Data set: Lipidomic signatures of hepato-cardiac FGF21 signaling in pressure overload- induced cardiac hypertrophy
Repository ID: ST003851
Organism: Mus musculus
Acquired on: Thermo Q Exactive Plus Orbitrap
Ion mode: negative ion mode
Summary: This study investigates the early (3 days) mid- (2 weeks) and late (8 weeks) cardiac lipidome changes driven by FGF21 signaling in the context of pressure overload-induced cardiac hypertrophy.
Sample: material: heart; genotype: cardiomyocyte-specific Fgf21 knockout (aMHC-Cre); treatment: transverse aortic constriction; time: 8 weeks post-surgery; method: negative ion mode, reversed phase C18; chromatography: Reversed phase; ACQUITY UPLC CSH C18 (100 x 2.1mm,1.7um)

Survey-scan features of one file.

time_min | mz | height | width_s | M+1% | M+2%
18.99 | 206.9721 | 1.8e5 | 4 | - | -
18.99 | 235.1086 | 1.7e5 | 27 | - | -
18.99 | 265.1198 | 1.6e5 | 8 | - | -
18.99 | 281.1623 | 1.6e5 | 7 | - | -
18.99 | 160.9103 | 1.6e5 | 3 | - | -
18.99 | 241.1193 | 1.4e5 | 7 | - | -
18.99 | 272.1257 | 1.2e5 | 9 | - | -
18.99 | 221.0241 | 1.0e5 | 5 | - | -
18.99 | 334.9982 | 9.8e4 | 8 | - | -
18.99 | 226.1193 | 9.6e4 | 8 | - | -
18.99 | 197.0023 | 9.2e4 | 30 | - | -
18.99 | 295.1780 | 9.1e4 | 7 | - | -
18.99 | 230.1031 | 8.4e4 | 12 | - | -
18.99 | 215.1032 | 8.1e4 | 12 | - | -
18.99 | 305.0232 | 8.0e4 | 259 | - | -
18.99 | 239.0145 | 7.1e4 | 26 | - | -
18.99 | 208.1085 | 7.0e4 | 7 | - | -
18.99 | 166.0499 | 6.9e4 | 34 | - | -
18.99 | 183.1130 | 6.9e4 | 10 | - | -
18.99 | 249.9783 | 6.8e4 | 6 | - | -
18.99 | 171.8733 | 6.5e4 | 3 | - | -
18.99 | 300.1570 | 6.5e4 | 11 | - | -
18.99 | 315.0280 | 6.3e4 | 14 | - | -
18.99 | 175.0866 | 6.1e4 | 85 | - | -
18.99 | 251.1039 | 6.0e4 | 13 | - | -
18.99 | 247.0035 | 6.0e4 | 3 | - | -
18.99 | 202.1078 | 5.9e4 | 7 | - | -
19.01 | 227.1398 | 1.7e5 | 8 | - | -
19.01 | 188.0919 | 1.6e5 | 9 | - | -
19.01 | 212.1034 | 1.4e5 | 69 | - | -
19.01 | 169.0972 | 1.2e5 | 9 | - | -
19.01 | 225.0877 | 1.1e5 | 10 | - | -
19.01 | 227.1034 | 8.9e4 | 11 | - | -
19.01 | 240.1352 | 8.5e4 | 10 | - | -
19.01 | 211.1082 | 8.4e4 | 11 | - | -
19.01 | 341.1097 | 8.1e4 | 5 | - | -
19.01 | 172.0605 | 7.6e4 | 9 | - | -
19.01 | 173.0445 | 6.7e4 | 10 | - | -
19.02 | 859.5891 | 2.4e5 | 5 | 56 | -
19.02 | 199.1081 | 1.7e5 | 7 | - | -
19.02 | 206.1292 | 1.3e5 | 7 | - | -
19.02 | 267.1354 | 1.3e5 | 10 | - | -
19.02 | 242.1146 | 1.0e5 | 7 | - | -
19.02 | 224.1037 | 8.5e4 | 10 | - | -
19.02 | 234.1246 | 8.4e4 | 11 | - | -
19.02 | 238.1196 | 7.9e4 | 10 | - | -
19.02 | 264.1357 | 7.6e4 | 10 | - | -
19.02 | 210.1242 | 7.0e4 | 19 | - | -
19.02 | 239.1036 | 6.8e4 | 9 | - | -
19.02 | 230.9882 | 5.8e4 | 28 | - | -
19.03 | 213.1239 | 1.6e5 | 7 | - | -
19.03 | 223.1084 | 1.3e5 | 9 | - | -
19.03 | 251.1402 | 1.3e5 | 9 | - | -
19.03 | 182.0925 | 1.2e5 | 6 | - | -
19.03 | 280.1671 | 9.7e4 | 6 | - | -
19.03 | 237.1243 | 9.5e4 | 9 | - | -
19.03 | 255.1352 | 8.7e4 | 10 | - | -
19.03 | 395.2459 | 7.7e4 | 5 | - | -
19.03 | 220.1086 | 7.2e4 | 17 | - | -
19.03 | 230.1143 | 7.0e4 | 7 | - | -
19.03 | 250.1198 | 6.7e4 | 7 | - | -
19.03 | 228.1350 | 6.7e4 | 11 | - | -
19.03 | 269.1511 | 6.7e4 | 9 | - | -
19.03 | 240.0988 | 6.6e4 | 6 | - | -
19.03 | 246.1248 | 6.5e4 | 11 | - | -
19.03 | 253.1559 | 6.5e4 | 6 | - | -
19.03 | 214.1192 | 6.0e4 | 7 | - | -
19.04 | 209.0925 | 1.5e5 | 11 | - | -
19.04 | 248.9606 | 1.4e5 | 4 | - | -
19.04 | 249.1245 | 1.2e5 | 10 | - | -
19.04 | 296.1257 | 7.9e4 | 9 | - | -
19.04 | 175.0503 | 7.5e4 | 12 | - | -
19.04 | 185.0923 | 7.2e4 | 7 | - | -
19.04 | 233.1293 | 7.1e4 | 18 | - | -
19.06 | 188.9972 | 9.3e4 | 22 | - | -
19.06 | 180.9723 | 9.2e4 | 22 | - | -
19.06 | 316.9485 | 8.3e4 | 4 | - | -
19.07 | 158.8920 | 4.0e5 | 5 | - | -
19.09 | 234.9292 | 1.8e5 | 16 | - | -
19.09 | 368.9997 | 9.7e4 | 12 | - | -
19.09 | 160.9727 | 7.9e4 | 23 | - | -
19.11 | 159.9744 | 3.0e5 | 14 | 10 | -
19.11 | 236.9300 | 2.9e5 | 16 | - | -
19.11 | 230.9313 | 1.7e5 | 13 | - | -
19.11 | 235.9305 | 1.3e5 | 14 | - | -
19.11 | 238.9320 | 1.2e5 | 16 | - | -
19.11 | 232.9294 | 1.1e5 | 15 | - | -
19.13 | 233.9303 | 2.0e5 | 16 | - | -
19.16 | 156.9798 | 1.2e5 | 23 | - | -
19.16 | 397.8894 | 7.7e4 | 17 | - | -
19.16 | 258.0077 | 5.8e4 | 13 | - | -
19.17 | 356.9148 | 9.5e4 | 17 | - | -
19.17 | 221.9858 | 6.2e4 | 20 | - | -
19.18 | 159.9776 | 9.7e4 | 23 | - | -
19.19 | 219.8780 | 3.3e5 | 11 | - | -
19.19 | 381.9446 | 6.3e4 | 13 | - | -
19.20 | 340.9407 | 1.6e5 | 17 | 18 | -
19.21 | 203.9405 | 3.0e5 | 5 | - | -
19.21 | 160.8850 | 2.8e5 | 3 | 16 | -
19.22 | 183.8551 | 9.0e4 | 20 | - | -
